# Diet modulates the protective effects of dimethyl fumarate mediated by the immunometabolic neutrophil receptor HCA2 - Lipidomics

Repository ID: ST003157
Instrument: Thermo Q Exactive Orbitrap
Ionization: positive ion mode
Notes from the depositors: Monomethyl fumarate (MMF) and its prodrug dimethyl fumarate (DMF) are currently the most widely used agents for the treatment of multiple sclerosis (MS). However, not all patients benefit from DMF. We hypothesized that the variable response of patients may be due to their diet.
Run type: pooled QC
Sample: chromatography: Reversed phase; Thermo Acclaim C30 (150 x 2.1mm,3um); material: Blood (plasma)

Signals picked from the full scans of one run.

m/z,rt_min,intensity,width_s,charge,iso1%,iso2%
1570.165,9.59,4.2e6,17,-,-,-
753.705,9.59,4.1e6,17,1,41,-
1774.118,9.59,4.0e6,11,1,77,-
1638.143,9.59,1.9e6,17,1,155,-
1717.116,9.59,1.6e6,17,1,129,88
1548.179,9.59,1.6e6,17,1,125,-
1645.125,9.59,1.2e6,11,1,93,85
1611.666,9.59,9.8e5,14,-,-,-
1183.871,9.59,8.6e5,23,-,-,-
791.083,9.59,7.5e5,26,-,-,-
1669.122,9.59,4.5e5,30,1,155,-
1614.139,9.66,2.8e6,33,1,97,-
1684.132,9.66,2.7e6,21,1,98,57
748.529,9.66,2.4e6,14,1,55,-
1797.101,9.66,2.3e6,11,-,-,-
742.536,9.66,2.3e6,23,1,31,-
1693.122,9.66,1.7e6,17,1,115,-
1194.870,9.66,1.3e6,17,2,88,-
1207.873,9.66,1.0e6,21,-,-,-
1575.155,9.66,9.9e5,21,1,146,-
1721.155,9.66,9.4e5,20,-,-,-
1650.145,9.66,8.6e5,20,1,94,-
1580.160,9.66,8.0e5,29,1,121,-
1600.662,9.66,7.6e5,17,-,-,-
792.084,9.66,6.7e5,23,-,-,-
1649.141,9.66,4.2e5,26,-,-,-
931.525,9.73,2.7e6,17,1,48,-
1609.185,9.73,2.0e6,14,1,118,-
768.550,9.73,1.4e6,23,-,-,-
1715.100,9.73,1.2e6,23,-,-,-
846.543,9.73,7.8e5,20,-,-,-
999.512,9.73,7.0e5,17,-,-,-
823.544,9.73,5.3e5,13,-,-,-
788.556,9.77,3.6e6,16,1,51,-
692.558,9.77,2.8e6,16,1,57,-
898.552,9.77,1.8e6,20,1,65,-
924.570,9.77,1.2e6,19,1,68,-
814.570,9.77,9.9e5,30,1,56,-
840.589,9.77,8.5e5,13,-,-,-
774.547,9.77,5.4e5,12,-,-,-
874.554,9.83,4.6e6,19,-,-,-
714.540,9.83,4.8e5,17,-,-,-
822.599,9.88,4.8e6,17,1,56,-
880.591,9.88,4.5e6,13,1,54,18
829.619,9.88,4.0e6,13,1,51,16
886.552,9.88,2.9e6,13,-,-,-
885.546,9.88,2.9e6,13,-,-,-
863.562,9.88,2.1e6,13,1,49,-
907.528,9.88,1.8e6,11,1,44,-
1072.306,9.88,8.3e5,9,1,106,100
812.543,9.88,5.8e5,11,1,82,-
828.548,9.88,3.8e5,32,-,-,-
1438.040,9.93,3.0e6,11,1,74,45
1469.012,9.93,2.3e6,8,1,95,54
1495.026,9.93,1.1e6,11,1,86,62
1442.997,9.93,9.5e5,13,1,106,-
1416.058,9.93,9.1e5,11,1,94,-
1447.030,9.93,7.5e5,11,1,106,46
804.612,9.93,7.0e5,11,1,46,-
1481.016,9.93,5.6e5,11,-,-,-
734.552,9.93,5.5e5,21,-,-,-
1459.023,9.93,5.3e5,16,-,-,-
726.462,9.98,4.5e6,16,1,45,15
570.547,9.98,4.4e6,13,1,40,-
2005.371,9.98,3.6e6,8,1,144,-
766.537,9.98,1.8e6,10,-,-,-
667.444,9.98,1.5e6,13,1,56,-
1383.951,9.98,1.3e6,10,-,-,-
1197.879,9.98,1.2e6,13,-,-,-
327.077,9.98,1.2e6,10,-,-,-
383.140,9.98,1.1e6,10,-,-,-
755.531,9.98,9.5e5,13,-,-,-
611.385,9.98,8.5e5,10,-,-,-
555.322,9.98,6.5e5,10,-,-,-
625.519,9.98,6.4e5,10,-,-,-
685.373,9.98,5.5e5,10,-,-,-
844.624,9.98,5.4e5,25,1,51,-
751.517,9.98,2.7e5,10,-,-,-
1519.030,9.98,2.5e5,13,-,-,-
1047.545,9.98,2.4e5,20,-,-,-
663.512,10.02,3.6e6,13,1,42,-
439.203,10.02,3.3e6,13,1,29,-
2011.328,10.02,2.8e6,10,1,88,-
651.535,10.02,2.4e6,13,1,53,-
867.585,10.02,1.4e6,13,1,46,-
1344.099,10.02,1.2e6,10,-,-,-
750.545,10.02,1.1e6,10,-,-,-
753.424,10.02,1.0e6,10,-,-,-
663.529,10.02,1.0e6,10,-,-,-
767.627,10.02,8.5e5,13,-,-,-
736.542,10.02,7.4e5,13,1,53,-
1356.940,10.02,6.9e5,10,1,97,-
821.410,10.02,6.0e5,10,-,-,-
872.540,10.02,5.6e5,17,1,78,-
680.540,10.02,5.4e5,10,-,-,-
694.494,10.02,4.4e5,13,-,-,-
695.499,10.02,3.3e5,13,-,-,-
609.524,10.02,3.2e5,13,-,-,-
429.372,10.02,3.0e5,20,-,-,-
1075.711,10.02,2.0e5,10,-,-,-
